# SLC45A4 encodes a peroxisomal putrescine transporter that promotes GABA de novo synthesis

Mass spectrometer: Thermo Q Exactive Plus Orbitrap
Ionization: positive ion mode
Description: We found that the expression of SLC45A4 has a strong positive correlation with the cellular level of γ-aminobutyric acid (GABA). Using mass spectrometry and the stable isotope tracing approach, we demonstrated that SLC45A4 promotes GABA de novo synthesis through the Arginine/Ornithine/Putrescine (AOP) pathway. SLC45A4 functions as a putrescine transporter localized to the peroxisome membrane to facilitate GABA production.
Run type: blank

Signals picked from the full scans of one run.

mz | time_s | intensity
84.912 | 43 | 2.6e4
172.133 | 43 | 3.5e4
229.235 | 43 | 2.6e4
162.005 | 43 | 2.3e4
101.108 | 44 | 3.2e4
243.083 | 44 | 2.8e4
326.934 | 44 | 2.6e4
186.185 | 44 | 2.6e4
362.927 | 44 | 3.7e4
106.972 | 44 | 3.6e4
156.102 | 44 | 3.5e4
140.999 | 44 | 3.3e4
185.080 | 44 | 2.9e4
267.171 | 44 | 2.6e4
279.958 | 45 | 2.6e4
392.906 | 45 | 2.8e4
227.069 | 45 | 2.4e4
231.099 | 45 | 2.8e4
80.050 | 45 | 2.6e4
218.153 | 45 | 2.6e4
332.990 | 45 | 2.4e4
274.170 | 46 | 2.9e4
267.194 | 46 | 2.8e4
422.289 | 46 | 2.7e4
152.100 | 46 | 2.5e4
258.169 | 46 | 2.8e4
172.169 | 46 | 2.7e4
180.159 | 46 | 2.7e4
132.065 | 46 | 2.4e4
179.994 | 46 | 2.4e4
414.952 | 46 | 3.1e4
387.950 | 46 | 2.5e4
286.248 | 46 | 2.2e4
178.035 | 47 | 3.4e4
114.128 | 47 | 2.9e4
296.206 | 47 | 2.7e4
200.128 | 47 | 3.8e4
201.073 | 47 | 3.1e4
317.958 | 47 | 2.4e4
213.109 | 48 | 3.7e4
